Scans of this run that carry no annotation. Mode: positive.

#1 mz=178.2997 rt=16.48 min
163.135 20
149.120 42
134.096 100
121.088 24
94.860 14
93.057 11
73.056 14
63.037 12

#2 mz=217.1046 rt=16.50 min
217.105 100
189.043 5
148.077 21
63.923 4
54.928 5

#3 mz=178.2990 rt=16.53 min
163.136 13
151.059 13
149.120 43
147.840 12
142.119 13
134.096 100
121.089 16
99.959 11

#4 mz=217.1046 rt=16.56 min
217.105 100
178.303 14
178.296 15
146.246 5
141.365 4
88.835 5
71.914 5
67.914 5
67.244 5
54.656 5

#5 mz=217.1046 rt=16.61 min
217.105 100
164.822 4
148.093 12
148.082 21
148.039 5
148.018 4
141.151 4
55.039 4

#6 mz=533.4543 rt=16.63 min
533.454 100
414.061 6
409.054 6
391.308 7
336.366 6
267.043 6
250.311 6
194.771 6
163.103 7
143.058 7

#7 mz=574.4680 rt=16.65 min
533.454 100
522.276 19
487.280 19
419.419 18
366.673 19
329.768 18
301.823 17
285.151 17
180.959 16
150.131 17

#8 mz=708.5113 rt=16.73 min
708.515 15
663.457 100
607.394 34
551.332 31
495.269 42
439.206 15
383.143 22
327.080 40

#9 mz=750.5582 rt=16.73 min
148.106 12
148.102 13
148.096 26
148.091 23
148.085 30
148.079 45
148.074 26
148.069 20
148.058 15
88.112 100

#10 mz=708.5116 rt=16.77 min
708.515 13
663.457 100
607.394 42
551.332 56
495.269 73
439.206 14
383.143 16
327.080 28

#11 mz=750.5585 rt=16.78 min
148.101 14
148.096 18
148.091 24
148.085 29
148.080 42
148.074 30
148.069 23
148.064 20
148.058 17
88.112 100

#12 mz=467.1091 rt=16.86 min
467.109 100
362.423 6
351.247 5
319.748 4
148.078 18
148.040 5
142.015 4
116.045 4

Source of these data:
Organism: Escherichia coli
Acquired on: Orbitrap Fusion Lumos
Preparation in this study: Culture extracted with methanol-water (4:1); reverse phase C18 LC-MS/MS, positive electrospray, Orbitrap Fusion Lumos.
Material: bacterial culture
Method: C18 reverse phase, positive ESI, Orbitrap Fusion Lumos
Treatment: untreated
Bile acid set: conjugated (TG)
Genotype: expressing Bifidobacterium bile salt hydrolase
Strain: BL21(DE3)
Extract: methanol-water (4:1)
Project: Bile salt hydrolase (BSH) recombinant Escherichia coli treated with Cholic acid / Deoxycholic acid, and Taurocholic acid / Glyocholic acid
